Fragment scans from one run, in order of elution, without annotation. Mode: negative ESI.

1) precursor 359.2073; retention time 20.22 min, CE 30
m/e | rel_int
:--- | :---
59.014 | 1000
87.009 | 178
201.054 | 154
301.281 | 176

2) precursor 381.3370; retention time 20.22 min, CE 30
m/e | rel_int
:--- | :---
59.013 | 612
86.007 | 453
94.078 | 489
136.034 | 570
352.678 | 478
381.335 | 1000

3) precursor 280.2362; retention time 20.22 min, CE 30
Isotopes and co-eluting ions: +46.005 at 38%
m/e | rel_int
:--- | :---
60.144 | 335
60.176 | 298
99.614 | 319
152.670 | 293
198.882 | 302
280.236 | 1000

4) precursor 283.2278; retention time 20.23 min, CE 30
m/e | rel_int
:--- | :---
283.183 | 6
283.198 | 6
283.264 | 1000
283.347 | 8

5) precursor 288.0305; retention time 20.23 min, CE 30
m/e | rel_int
:--- | :---
59.014 | 1000
203.973 | 158
227.973 | 166
228.980 | 38

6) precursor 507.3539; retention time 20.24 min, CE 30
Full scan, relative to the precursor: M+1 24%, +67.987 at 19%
m/e | rel_int
:--- | :---
59.014 | 1000
85.956 | 279
121.887 | 257

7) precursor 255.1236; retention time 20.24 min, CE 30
m/e | rel_int
:--- | :---
87.008 | 1000
255.124 | 919

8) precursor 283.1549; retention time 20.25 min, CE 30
m/e | rel_int
:--- | :---
283.264 | 1000
283.347 | 9

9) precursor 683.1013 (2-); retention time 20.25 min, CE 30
m/e | rel_int
:--- | :---
143.220 | 851
162.617 | 825
400.351 | 984
774.156 | 1000
935.302 | 896

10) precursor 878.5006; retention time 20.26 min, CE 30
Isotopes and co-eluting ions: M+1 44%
m/e | rel_int
:--- | :---
106.882 | 907
278.320 | 1000
674.790 | 906

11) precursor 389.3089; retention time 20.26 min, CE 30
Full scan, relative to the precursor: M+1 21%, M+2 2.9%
m/e | rel_int
:--- | :---
59.014 | 1000

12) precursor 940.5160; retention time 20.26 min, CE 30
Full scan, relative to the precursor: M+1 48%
m/e | rel_int
:--- | :---
105.345 | 32
106.224 | 35
121.029 | 1000
140.274 | 35
157.479 | 35
206.274 | 36
404.278 | 38

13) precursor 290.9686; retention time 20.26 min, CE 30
m/e | rel_int
:--- | :---
57.933 | 49
59.014 | 88
61.988 | 1000
132.988 | 46

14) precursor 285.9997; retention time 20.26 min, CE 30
m/e | rel_int
:--- | :---
59.014 | 1000
253.763 | 133
276.075 | 110

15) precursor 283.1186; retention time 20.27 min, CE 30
m/e | rel_int
:--- | :---
282.254 | 11
283.264 | 1000
283.347 | 8

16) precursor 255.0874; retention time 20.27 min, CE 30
m/e | rel_int
:--- | :---
255.199 | 51
255.233 | 1000

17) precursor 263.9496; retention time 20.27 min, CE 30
m/e | rel_int
:--- | :---
88.884 | 773
100.991 | 1000
210.107 | 784
242.030 | 887

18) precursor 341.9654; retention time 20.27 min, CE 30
m/e | rel_int
:--- | :---
59.014 | 163
68.996 | 173
84.027 | 110
112.986 | 1000
223.910 | 120

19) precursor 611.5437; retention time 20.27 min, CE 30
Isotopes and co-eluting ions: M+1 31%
m/e | rel_int
:--- | :---
98.824 | 772
102.364 | 1000
132.941 | 774
136.102 | 826
144.404 | 855
299.229 | 781

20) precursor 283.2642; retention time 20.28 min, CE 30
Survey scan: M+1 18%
m/e | rel_int
:--- | :---
283.198 | 10
283.264 | 1000
283.347 | 8

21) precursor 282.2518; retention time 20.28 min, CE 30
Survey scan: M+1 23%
m/e | rel_int
:--- | :---
53.160 | 54
67.676 | 60
84.263 | 64
96.089 | 57
108.173 | 53
168.634 | 56
282.252 | 1000

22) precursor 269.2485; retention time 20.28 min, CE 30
m/e | rel_int
:--- | :---
57.035 | 69
269.249 | 1000

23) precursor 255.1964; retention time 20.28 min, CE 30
m/e | rel_int
:--- | :---
173.045 | 1000

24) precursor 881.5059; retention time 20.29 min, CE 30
m/e | rel_int
:--- | :---
220.215 | 834
241.218 | 1000
354.694 | 854
517.498 | 862

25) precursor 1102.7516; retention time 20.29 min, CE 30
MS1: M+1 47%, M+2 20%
m/e | rel_int
:--- | :---
209.073 | 145
210.305 | 134
225.539 | 123
283.265 | 1000
418.456 | 126

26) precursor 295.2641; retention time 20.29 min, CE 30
m/e | rel_int
:--- | :---
89.933 | 144
246.795 | 183
295.265 | 1000

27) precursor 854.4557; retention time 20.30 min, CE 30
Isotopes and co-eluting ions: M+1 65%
m/e | rel_int
:--- | :---
367.422 | 688
449.680 | 767
465.254 | 1000
491.404 | 631

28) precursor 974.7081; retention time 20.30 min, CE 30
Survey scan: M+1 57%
m/e | rel_int
:--- | :---
108.682 | 1000
156.396 | 845
782.492 | 833

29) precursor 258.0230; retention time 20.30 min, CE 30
m/e | rel_int
:--- | :---
52.700 | 270
105.416 | 249
156.374 | 305
173.046 | 1000

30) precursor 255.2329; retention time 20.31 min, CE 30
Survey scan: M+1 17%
m/e | rel_int
:--- | :---
173.045 | 5
255.233 | 1000

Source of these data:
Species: Caenorhabditis elegans
Instrument: Thermo Orbitrap ID-X Tribrid
Study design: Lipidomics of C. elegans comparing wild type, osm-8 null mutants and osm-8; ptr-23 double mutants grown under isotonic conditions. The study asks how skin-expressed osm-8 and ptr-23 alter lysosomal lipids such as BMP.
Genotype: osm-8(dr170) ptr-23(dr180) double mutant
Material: whole worms (day 1 adults)
Medium: NGM plates with OP50, 51 mM NaCl
Method: negative mode lipidomics, C18
Time: day 1 adult
Study: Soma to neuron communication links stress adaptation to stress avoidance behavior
